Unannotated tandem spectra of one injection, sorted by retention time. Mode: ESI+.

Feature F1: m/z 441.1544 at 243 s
441.152 (100), 439.229 (48), 439.270 (39), 320.111 (35), 227.121 (30), 434.294 (28), 258.113 (28), 217.061 (26), 439.303 (26), 148.112 (26), 353.134 (26), 364.022 (26), 179.107 (25), 231.034 (24), 353.198 (24), 177.055 (23), 184.086 (23), 404.250 (23), 123.074 (23), 161.094 (23), 281.162 (23), 438.472 (23)

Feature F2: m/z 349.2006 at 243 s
349.197 (100), 347.183 (29), 202.021 (19), 245.064 (18), 235.128 (18), 206.084 (18), 331.227 (17), 296.114 (16), 315.198 (16), 210.762 (16), 215.103 (15), 313.177 (15), 347.142 (14), 333.142 (14), 193.114 (13), 195.099 (13), 289.188 (13), 133.098 (13), 313.215 (13), 324.162 (13), 122.102 (12), 189.056 (12)

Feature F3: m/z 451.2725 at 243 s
449.250 (100), 449.213 (78), 316.206 (46), 344.130 (39), 267.997 (37), 381.696 (34), 188.080 (33), 350.159 (33), 197.056 (31), 259.099 (31), 310.123 (31), 347.186 (31), 418.264 (31), 419.192 (31), 439.456 (31), 167.044 (30), 249.146 (29), 290.171 (29), 319.150 (28), 109.104 (27), 258.085 (27), 370.005 (27)

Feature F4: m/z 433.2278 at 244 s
107.085 (100), 326.197 (98), 304.078 (93), 169.098 (90), 319.195 (90), 226.025 (88), 235.096 (88), 390.881 (88), 131.053 (87), 227.091 (87), 417.267 (87), 281.974 (85), 410.739 (85), 107.059 (83), 147.082 (83), 247.090 (83), 267.154 (83), 395.665 (83), 93.087 (82), 389.159 (78), 307.169 (77), 379.220 (77)

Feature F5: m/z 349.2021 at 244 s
349.198 (100), 347.181 (32), 339.119 (20), 227.064 (18), 249.156 (17), 281.082 (17), 333.196 (17), 191.064 (16), 119.090 (16), 243.145 (16), 167.103 (15), 269.214 (14), 208.042 (14), 251.177 (14), 223.128 (13), 129.074 (13), 211.128 (13), 195.205 (12), 252.174 (12), 242.146 (11), 311.059 (11), 313.112 (11)

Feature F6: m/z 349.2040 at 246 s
347.180 (100), 184.113 (49), 193.122 (45), 267.170 (45), 273.749 (45), 146.091 (43), 306.021 (40), 206.109 (39), 122.888 (37), 97.077 (34), 249.083 (33), 276.201 (33), 233.114 (32), 234.145 (31), 282.167 (31), 285.312 (31), 320.338 (31), 333.207 (31), 335.132 (31), 331.150 (30), 108.005 (29), 224.146 (29)

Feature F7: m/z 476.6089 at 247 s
457.237 (100), 382.182 (74), 232.131 (69), 221.049 (67), 461.316 (61), 125.840 (59), 466.204 (58), 441.285 (56), 179.068 (54), 341.200 (53), 395.668 (53), 474.934 (53), 421.167 (52), 304.130 (51), 323.839 (51), 169.098 (49), 321.151 (49), 217.084 (48), 210.106 (47), 249.098 (47), 254.138 (47), 283.171 (47)

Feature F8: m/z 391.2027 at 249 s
391.207 (100), 389.253 (39), 277.102 (31), 389.190 (26), 272.148 (22), 191.086 (21), 381.155 (20), 195.032 (20), 188.096 (19), 209.120 (19), 164.140 (18), 233.068 (18), 167.067 (17), 222.157 (16), 348.087 (16), 389.181 (16), 333.174 (16), 369.101 (16), 235.099 (15), 373.184 (15), 175.051 (15), 272.102 (15)

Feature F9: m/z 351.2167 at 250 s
351.215 (100), 349.197 (29), 349.157 (16), 223.143 (12), 126.912 (11), 268.059 (10), 147.111 (10), 275.071 (10), 207.142 (10), 274.190 (10), 318.215 (10), 293.131 (10), 267.167 (10), 296.168 (10), 327.171 (9), 220.833 (9), 317.147 (8), 293.165 (8), 278.837 (8), 315.123 (8), 169.077 (8), 333.212 (8)

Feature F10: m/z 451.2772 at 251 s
449.254 (100), 431.224 (45), 119.081 (40), 319.124 (36), 278.259 (34), 297.852 (33), 271.170 (31), 198.060 (30), 351.702 (30), 446.102 (29), 295.206 (28), 449.174 (28), 108.138 (27), 432.950 (27), 448.240 (26), 133.098 (25), 434.193 (25), 435.268 (24), 436.253 (24), 275.117 (23), 305.113 (23), 312.180 (23)

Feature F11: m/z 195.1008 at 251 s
195.100 (100), 193.081 (31), 151.114 (21), 135.050 (21), 179.066 (20), 165.054 (20), 193.122 (19), 169.119 (15), 163.063 (7)

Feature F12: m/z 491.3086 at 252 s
489.245 (100), 251.133 (71), 120.858 (70), 345.208 (70), 161.097 (67), 363.991 (67), 136.155 (65), 243.157 (63), 457.172 (63), 477.287 (63), 489.774 (63), 338.156 (61), 337.219 (60), 489.285 (59), 177.092 (57), 246.108 (56), 202.063 (55), 249.134 (55), 288.177 (55), 327.096 (55), 191.037 (54), 191.100 (54)

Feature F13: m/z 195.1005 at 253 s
195.099 (100), 193.116 (54), 110.098 (52), 151.106 (44), 135.112 (43), 135.042 (41), 193.083 (38), 109.042 (36), 102.100 (33)

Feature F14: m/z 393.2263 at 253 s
393.221 (100), 391.212 (44), 349.180 (35), 210.025 (33), 375.218 (33), 233.077 (31), 377.216 (31), 375.248 (31), 265.128 (30), 343.070 (29), 275.173 (29), 96.995 (28), 179.103 (27), 123.040 (26), 229.066 (26), 329.172 (26), 390.660 (26), 167.070 (25), 330.010 (25), 145.104 (24), 245.069 (24), 146.101 (23)

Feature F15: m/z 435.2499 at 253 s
433.222 (100), 433.250 (31), 433.170 (27), 417.214 (23), 322.390 (22), 205.062 (21), 217.081 (21), 336.116 (20), 387.092 (20), 263.125 (20), 155.101 (19), 165.125 (18), 210.135 (18), 351.132 (18), 144.075 (17), 165.010 (17), 259.124 (17), 376.221 (17), 402.080 (17), 127.040 (16), 229.093 (16), 330.166 (16)

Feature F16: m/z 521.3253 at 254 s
221.132 (100), 519.090 (87), 243.149 (82), 371.130 (82), 519.183 (80), 386.215 (78), 505.974 (77), 345.064 (73), 439.284 (73), 375.221 (72), 261.115 (70), 93.032 (69), 135.084 (68), 160.125 (68), 402.120 (68), 317.140 (66), 498.653 (66), 519.285 (66), 478.327 (65), 163.116 (64), 276.156 (64), 330.995 (64)

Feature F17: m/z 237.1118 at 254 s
237.111 (100), 235.127 (24), 167.036 (22), 113.968 (21), 184.078 (21), 202.117 (20), 105.031 (19), 192.100 (19), 235.163 (19), 203.137 (19), 195.103 (15), 214.934 (15), 202.077 (14), 220.206 (14), 176.825 (13), 195.032 (12), 140.832 (11), 179.790 (10), 201.919 (9), 235.227 (3)

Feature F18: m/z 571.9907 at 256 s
570.320 (100), 258.145 (89), 331.190 (89), 382.045 (89), 315.207 (83), 243.144 (79), 484.497 (79), 569.818 (79), 498.173 (77), 406.722 (76), 273.160 (73), 429.165 (71), 564.972 (71), 507.281 (69), 181.050 (67), 198.121 (67), 105.072 (65), 103.035 (64), 210.111 (64), 243.104 (64), 341.119 (64), 197.128 (63)

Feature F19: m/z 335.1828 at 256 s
335.181 (100), 333.163 (40), 326.131 (25), 207.136 (23), 277.098 (23), 315.183 (23), 151.077 (22), 164.921 (21), 135.046 (18), 121.020 (18), 209.074 (17), 138.061 (17), 301.121 (17), 289.161 (16), 318.200 (16), 259.031 (15), 225.106 (15), 333.032 (15), 333.206 (15), 296.826 (14), 210.062 (14), 134.059 (13)

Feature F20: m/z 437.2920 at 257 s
437.287 (100), 435.246 (56), 435.252 (52), 435.206 (25), 174.085 (21), 199.126 (20), 387.210 (19), 392.113 (18), 434.994 (16), 331.125 (16), 237.106 (15), 275.068 (15), 109.069 (14), 226.075 (14), 289.171 (14), 386.251 (14), 166.058 (14), 343.224 (14), 377.883 (14), 241.104 (13), 305.169 (13), 417.234 (13)

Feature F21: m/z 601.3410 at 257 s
599.667 (100), 601.334 (80), 595.015 (49), 466.943 (48), 557.316 (45), 599.328 (45), 595.214 (42), 599.144 (41), 598.328 (41), 199.115 (39), 266.162 (39), 310.126 (39), 181.050 (38), 393.079 (37), 169.085 (36), 209.077 (36), 261.108 (36), 397.209 (36), 573.001 (36), 303.101 (34), 437.135 (33), 520.996 (33)

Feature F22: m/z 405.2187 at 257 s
227.128 (100), 405.218 (95), 387.203 (76), 245.133 (63), 403.203 (62), 274.181 (61), 369.281 (55), 217.103 (54), 125.093 (50), 369.176 (50), 346.218 (49), 205.084 (47), 198.077 (46), 235.106 (46), 199.088 (43), 207.059 (40), 243.122 (40), 151.069 (39), 247.139 (37), 307.670 (37), 333.200 (37), 223.140 (36)

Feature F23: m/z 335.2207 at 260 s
335.219 (100), 333.202 (47), 119.093 (35), 263.142 (30), 150.906 (27), 177.129 (26), 293.960 (25), 313.814 (25), 277.175 (24), 125.064 (23), 273.144 (23), 158.064 (22), 213.073 (21), 225.108 (21), 162.134 (21), 241.159 (21), 202.154 (19), 184.081 (18), 172.982 (16), 193.155 (16), 265.241 (15), 237.149 (15)

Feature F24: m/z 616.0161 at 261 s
616.008 (100), 419.253 (55), 614.194 (54), 150.097 (52), 478.697 (52), 230.145 (51), 385.125 (50), 184.070 (48), 233.163 (47), 483.110 (47), 303.114 (46), 283.101 (44), 614.278 (44), 387.207 (43), 599.851 (43), 167.106 (42), 277.168 (42), 302.182 (41), 321.162 (41), 583.334 (41), 241.097 (40), 327.117 (40)

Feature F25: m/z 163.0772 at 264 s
163.077 (100), 105.032 (44), 124.074 (22), 125.985 (19), 134.149 (16), 145.100 (16), 121.970 (15), 110.931 (5)

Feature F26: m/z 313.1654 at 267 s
131.085 (100), 149.058 (97), 108.059 (87), 166.122 (82), 300.151 (81), 231.058 (79), 150.066 (77), 125.100 (76), 195.183 (76), 109.104 (74), 255.164 (73), 120.098 (71), 121.101 (71), 267.089 (71), 279.190 (71), 311.140 (69), 294.175 (65), 229.198 (61), 267.170 (61), 299.101 (60), 219.200 (58), 266.162 (56)

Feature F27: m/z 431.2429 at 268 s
413.218 (100), 245.138 (82), 311.150 (54), 251.132 (49), 431.239 (42), 414.225 (38), 200.121 (34), 429.241 (34), 341.108 (30), 183.123 (30), 272.148 (29), 162.063 (27), 215.062 (27), 123.043 (25), 296.096 (25), 279.146 (25), 204.085 (24), 227.126 (23), 225.107 (23), 261.134 (23), 305.179 (23), 415.237 (23)

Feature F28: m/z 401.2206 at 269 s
401.215 (100), 154.900 (46), 140.024 (41), 285.120 (39), 122.034 (37), 289.151 (35), 182.023 (34), 399.287 (33), 313.235 (32), 399.183 (32), 162.071 (31), 382.224 (31), 207.087 (29), 249.860 (29), 270.171 (29), 271.203 (29), 227.112 (28), 367.176 (28), 248.073 (27), 288.042 (27), 294.089 (27), 229.099 (26)

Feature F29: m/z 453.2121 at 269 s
451.263 (100), 453.209 (71), 261.112 (24), 262.107 (23), 394.224 (23), 408.326 (23), 285.120 (17), 309.156 (17), 416.141 (16), 417.266 (16), 155.076 (16), 250.143 (16), 393.229 (16), 105.123 (15), 193.125 (15), 263.122 (15), 376.225 (15), 300.082 (14), 243.058 (14), 227.133 (13), 262.158 (13), 425.224 (13)

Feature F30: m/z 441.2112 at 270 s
441.209 (100), 421.269 (19), 337.188 (12), 347.130 (11), 235.094 (11), 439.268 (11), 373.712 (10), 162.023 (10), 224.075 (9), 358.175 (9), 423.244 (9), 187.093 (9), 341.201 (9), 279.835 (9), 296.155 (9), 425.311 (9), 439.223 (9), 140.996 (9), 215.051 (9), 240.125 (9), 423.113 (9), 242.032 (8)

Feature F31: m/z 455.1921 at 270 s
261.107 (100), 453.210 (96), 453.265 (52), 287.121 (49), 171.105 (45), 330.018 (45), 165.095 (44), 130.041 (43), 161.094 (41), 387.010 (41), 147.077 (40), 194.118 (39), 206.072 (39), 400.203 (39), 407.811 (38), 286.756 (38), 217.149 (36), 417.271 (36), 259.089 (34), 401.661 (33), 226.061 (33), 245.123 (33)

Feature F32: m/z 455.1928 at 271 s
455.188 (100), 453.208 (26), 261.110 (10), 452.268 (7), 453.286 (7), 436.245 (6), 350.126 (5), 124.991 (5), 353.153 (5), 187.039 (5), 247.171 (4), 165.018 (4), 182.991 (4), 165.878 (4), 311.143 (4), 448.270 (4), 193.117 (4), 259.846 (4), 330.148 (4), 440.161 (4), 262.119 (4), 412.289 (4)

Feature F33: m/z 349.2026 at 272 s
349.198 (100), 143.059 (15), 228.118 (14), 251.139 (13), 278.213 (13), 116.135 (12), 137.084 (12), 260.087 (11), 304.231 (11), 139.111 (11), 168.992 (11), 233.123 (10), 235.124 (10), 277.208 (10), 347.178 (10), 168.111 (9), 235.078 (9), 145.104 (9), 347.661 (8), 329.187 (8), 347.216 (8), 201.125 (8)

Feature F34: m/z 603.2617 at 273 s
365.136 (100), 557.316 (30), 474.218 (28), 209.060 (26), 261.106 (25), 429.252 (23), 253.155 (22), 147.041 (22), 223.099 (22), 366.239 (22), 595.680 (22), 135.126 (21), 347.175 (21), 363.115 (20), 372.232 (20), 600.343 (20), 95.008 (19), 155.103 (19), 238.091 (19), 495.171 (18), 592.207 (18), 264.140 (18)

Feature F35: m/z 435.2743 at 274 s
435.271 (100), 433.252 (25), 433.293 (24), 257.222 (19), 416.129 (18), 256.077 (17), 418.255 (17), 320.246 (16), 403.150 (16), 415.131 (15), 417.250 (15), 261.192 (15), 338.101 (15), 147.079 (15), 105.906 (14), 287.114 (14), 345.297 (14), 401.232 (13), 275.193 (13), 231.900 (12), 313.095 (12), 321.126 (12)

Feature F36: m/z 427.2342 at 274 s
427.230 (100), 425.255 (18), 211.084 (8), 259.095 (8), 417.706 (8), 202.094 (8), 193.158 (8), 137.053 (7), 408.181 (7), 123.078 (7), 424.227 (7), 425.218 (7), 407.204 (7), 422.380 (7), 261.113 (6), 288.782 (6), 301.093 (6), 410.908 (6), 305.148 (6), 97.101 (6), 147.112 (6), 177.052 (6)

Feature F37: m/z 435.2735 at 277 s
435.271 (100), 433.216 (34), 433.252 (27), 197.042 (11), 167.072 (11), 424.178 (11), 259.208 (10), 337.161 (10), 209.083 (10), 371.127 (10), 337.104 (10), 377.241 (9), 403.138 (9), 420.285 (9), 120.056 (9), 291.196 (9), 165.103 (9), 351.132 (9), 168.075 (9), 269.171 (9), 333.189 (9), 313.211 (9)

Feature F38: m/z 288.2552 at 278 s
252.229 (100), 253.228 (28), 93.054 (20), 105.069 (20), 222.157 (18), 222.228 (18), 94.065 (18), 157.180 (18), 227.118 (17), 253.044 (17), 110.017 (17), 139.116 (17), 222.207 (17), 123.042 (16), 139.005 (16), 286.284 (15), 189.132 (15), 258.253 (15), 235.145 (14), 232.209 (14), 239.231 (14), 270.243 (14)

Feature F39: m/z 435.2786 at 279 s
304.866 (100), 282.177 (98), 209.129 (96), 271.098 (94), 399.103 (94), 418.096 (94), 181.052 (89), 381.256 (89), 221.884 (85), 381.726 (83), 418.253 (83), 203.145 (81), 255.116 (77), 267.186 (77), 275.120 (77), 280.351 (77), 347.174 (77), 287.133 (75), 364.211 (75), 149.126 (72), 234.181 (72), 247.142 (72)

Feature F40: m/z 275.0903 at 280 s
275.091 (100), 136.076 (48), 107.089 (46), 140.019 (46), 253.130 (45), 148.037 (43), 229.005 (37), 261.835 (37), 214.114 (35), 197.036 (28), 115.968 (26), 117.145 (24), 218.865 (24), 216.097 (11)

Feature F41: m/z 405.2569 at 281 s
214.118 (100), 215.123 (39), 368.207 (32), 403.208 (32), 363.103 (28), 386.248 (25), 204.082 (23), 367.245 (23), 119.055 (22), 251.154 (22), 294.113 (22), 259.086 (22), 398.198 (22), 177.126 (21), 132.046 (21), 213.940 (21), 385.250 (21), 249.086 (19), 111.969 (19), 232.133 (19), 324.903 (19), 385.277 (19)

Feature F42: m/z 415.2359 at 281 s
415.232 (100), 125.097 (17), 227.128 (12), 398.214 (11), 393.143 (9), 107.090 (8), 171.099 (8), 221.162 (8), 228.130 (7), 170.120 (7), 348.247 (7), 127.867 (6), 189.107 (6), 294.151 (6), 404.259 (6), 383.133 (6), 97.104 (6), 324.248 (6), 153.068 (6), 233.078 (6), 262.110 (6), 413.205 (6)

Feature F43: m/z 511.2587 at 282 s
511.260 (100), 509.295 (39), 509.288 (28), 263.141 (27), 285.111 (27), 123.078 (26), 105.074 (25), 450.123 (25), 321.168 (25), 435.278 (25), 400.223 (24), 109.069 (24), 267.128 (24), 380.162 (24), 509.317 (24), 297.167 (23), 349.155 (23), 446.322 (23), 481.192 (23), 493.225 (22), 198.125 (22), 353.004 (21)

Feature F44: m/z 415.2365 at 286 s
261.110 (100), 126.104 (69), 227.061 (64), 255.106 (62), 247.127 (59), 165.021 (58), 125.095 (55), 228.136 (55), 369.170 (55), 293.148 (54), 296.230 (54), 413.210 (54), 413.304 (54), 183.091 (51), 244.216 (51), 111.113 (50), 377.229 (50), 379.207 (50), 405.271 (50), 97.101 (49), 399.235 (49), 168.201 (47)

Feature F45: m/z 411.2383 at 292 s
411.235 (100), 409.261 (43), 247.131 (34), 409.202 (30), 111.074 (24), 151.040 (23), 97.066 (22), 263.190 (22), 267.079 (21), 335.169 (21), 107.085 (20), 407.191 (20), 286.854 (20), 363.225 (20), 95.055 (19), 192.133 (19), 240.153 (19), 123.091 (19), 380.185 (19), 121.099 (18), 335.205 (18), 357.189 (18)

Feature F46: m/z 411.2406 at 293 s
411.239 (100), 409.255 (63), 354.209 (54), 174.096 (43), 209.057 (41), 309.212 (41), 311.126 (40), 330.214 (40), 141.081 (39), 287.151 (39), 109.042 (38), 230.119 (38), 119.045 (37), 362.176 (36), 249.112 (35), 302.114 (34), 219.094 (33), 353.235 (33), 385.199 (33), 307.200 (33), 221.047 (32), 313.264 (32)

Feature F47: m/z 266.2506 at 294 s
74.873 (100), 234.232 (90), 243.111 (90), 245.123 (83), 249.087 (81), 167.063 (80), 203.163 (78), 264.251 (75), 98.983 (73), 189.130 (71), 236.200 (63), 227.109 (61), 148.054 (59), 236.846 (44), 263.985 (29), 191.803 (24)

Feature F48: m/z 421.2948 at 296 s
419.243 (100), 405.159 (53), 332.684 (49), 375.931 (46), 221.117 (45), 263.155 (44), 157.003 (42), 357.173 (42), 162.946 (41), 163.078 (40), 281.135 (40), 403.270 (40), 243.011 (39), 384.122 (39), 149.102 (38), 233.084 (38), 262.107 (37), 361.251 (37), 279.027 (36), 419.283 (36), 282.137 (36), 308.187 (36)

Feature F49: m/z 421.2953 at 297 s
421.293 (100), 419.272 (70), 271.171 (41), 209.115 (36), 374.925 (34), 135.082 (34), 169.119 (32), 241.224 (32), 203.072 (31), 361.233 (31), 305.068 (30), 253.976 (29), 295.168 (29), 403.283 (29), 344.193 (28), 327.172 (27), 391.204 (27), 365.219 (27), 374.020 (27), 403.207 (26), 351.278 (25), 373.801 (25)

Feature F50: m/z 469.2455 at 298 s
469.244 (100), 412.095 (27), 449.223 (26), 178.063 (26), 401.107 (22), 108.086 (22), 281.289 (22), 272.171 (21), 351.207 (20), 146.072 (19), 337.132 (19), 91.059 (18), 209.118 (18), 467.252 (18), 227.133 (17), 233.078 (17), 452.316 (17), 225.056 (17), 234.106 (17), 303.159 (17), 369.220 (17), 212.081 (16)

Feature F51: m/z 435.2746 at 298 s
435.273 (100), 433.258 (36), 415.227 (16), 214.989 (15), 123.054 (14), 199.115 (14), 291.202 (14), 227.139 (13), 293.165 (13), 241.076 (12), 313.204 (12), 356.666 (12), 122.928 (12), 313.341 (12), 315.226 (12), 409.119 (12), 93.938 (12), 224.108 (11), 315.194 (11), 346.256 (11), 432.185 (11), 263.097 (11)

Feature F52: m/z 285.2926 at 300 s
285.289 (100), 240.233 (63), 241.232 (18), 173.831 (16), 168.139 (14), 237.115 (14), 100.935 (14), 119.020 (13), 95.089 (12), 191.188 (12), 169.031 (12), 266.240 (12), 269.213 (11), 243.088 (11), 167.186 (10), 237.299 (10), 248.226 (10), 283.208 (10), 249.143 (9), 240.270 (9), 247.171 (9), 239.259 (7)

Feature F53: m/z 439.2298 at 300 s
439.229 (100), 437.249 (37), 341.222 (26), 219.141 (24), 368.173 (22), 310.147 (20), 237.148 (19), 421.182 (19), 289.096 (19), 311.220 (19), 201.037 (18), 241.072 (18), 402.167 (18), 249.149 (17), 403.254 (17), 155.103 (17), 225.139 (17), 394.248 (17), 401.270 (17), 277.098 (16), 284.781 (16), 291.154 (16)

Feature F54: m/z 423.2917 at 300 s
421.221 (100), 421.295 (58), 240.231 (33), 405.687 (27), 423.288 (27), 303.013 (24), 165.801 (24), 418.906 (21), 287.144 (20), 415.256 (19), 150.139 (18), 209.054 (18), 358.137 (18), 404.285 (18), 193.155 (17), 421.027 (17), 130.968 (17), 179.108 (17), 403.246 (17), 303.127 (17), 347.144 (17), 403.214 (16)

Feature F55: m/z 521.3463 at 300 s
519.307 (100), 449.239 (44), 296.110 (41), 174.098 (38), 519.241 (37), 139.034 (36), 209.155 (36), 246.136 (36), 518.342 (36), 215.082 (35), 166.060 (34), 220.242 (34), 293.086 (34), 239.160 (33), 277.161 (33), 329.190 (33), 414.988 (33), 507.259 (33), 518.260 (33), 282.147 (32), 453.273 (32), 518.573 (32)

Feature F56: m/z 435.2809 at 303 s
433.259 (100), 349.170 (48), 251.152 (45), 273.147 (45), 301.167 (45), 213.109 (43), 333.186 (42), 85.063 (40), 215.141 (40), 335.184 (40), 392.177 (38), 117.068 (35), 394.166 (35), 393.179 (34), 121.099 (33), 360.737 (33), 178.092 (32), 190.122 (32), 369.205 (32), 408.242 (32), 229.033 (31), 346.149 (31)

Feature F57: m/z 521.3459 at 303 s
521.340 (100), 519.319 (86), 519.294 (72), 518.307 (38), 193.050 (30), 181.082 (29), 109.096 (29), 374.232 (29), 485.695 (29), 379.212 (28), 177.053 (26), 315.120 (26), 367.376 (26), 387.242 (26), 254.192 (25), 336.208 (25), 485.358 (24), 265.177 (24), 269.087 (24), 305.134 (24), 175.104 (23), 264.014 (23)

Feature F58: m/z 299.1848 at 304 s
299.185 (100), 240.232 (50), 254.249 (35), 241.098 (21), 136.069 (18), 254.217 (17), 114.971 (16), 267.187 (16), 181.063 (16), 213.923 (16), 281.162 (15), 231.040 (15), 258.251 (15), 132.861 (14), 239.219 (14), 208.160 (13), 266.247 (13), 245.070 (13), 169.116 (12), 241.240 (11), 297.176 (11), 221.191 (11)

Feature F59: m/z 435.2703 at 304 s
435.270 (100), 433.255 (80), 169.093 (25), 346.964 (23), 420.256 (23), 424.199 (23), 224.111 (22), 350.204 (21), 399.242 (21), 196.124 (20), 228.127 (20), 147.916 (20), 311.196 (20), 321.201 (20), 273.177 (19), 153.011 (19), 333.222 (19), 245.153 (18), 325.255 (18), 377.210 (18), 374.182 (17), 336.182 (16)

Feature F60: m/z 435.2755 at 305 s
435.271 (100), 433.255 (33), 245.066 (20), 357.685 (15), 307.192 (15), 179.073 (15), 243.101 (14), 379.249 (12), 217.160 (12), 376.224 (12), 101.059 (11), 365.123 (11), 415.222 (11), 291.144 (11), 401.274 (11), 114.984 (10), 213.038 (10), 362.231 (10), 375.121 (10), 243.921 (10), 246.139 (10), 321.218 (10)

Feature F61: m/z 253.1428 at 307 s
251.118 (100), 251.157 (36), 105.063 (35), 253.143 (35), 236.135 (34), 193.006 (32), 237.155 (32), 107.085 (25), 214.120 (25), 245.284 (10), 234.057 (5)

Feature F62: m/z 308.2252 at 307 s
308.221 (100), 225.145 (39), 151.077 (26), 107.083 (24), 180.047 (24), 273.091 (22), 121.029 (21), 125.102 (20), 289.211 (19), 151.113 (19), 119.923 (18), 207.122 (18), 261.073 (18), 275.084 (18), 246.136 (17), 306.244 (15), 107.968 (14), 203.003 (14), 228.169 (13), 273.713 (13), 163.073 (12), 251.025 (12)

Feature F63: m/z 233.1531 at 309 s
233.150 (100), 150.061 (26), 105.037 (26), 214.182 (25), 213.143 (25), 231.140 (17), 231.209 (17), 143.085 (16)

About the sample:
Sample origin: Homo sapiens
MS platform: maXis
Study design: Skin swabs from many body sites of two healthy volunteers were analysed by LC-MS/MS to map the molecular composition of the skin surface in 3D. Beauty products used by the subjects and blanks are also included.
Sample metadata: clinical group: healthy; material: skin swab; extract: ethanol-water (1:1); method: electrospray ionization (positive), C18 reverse phase, maXis Impact
Project: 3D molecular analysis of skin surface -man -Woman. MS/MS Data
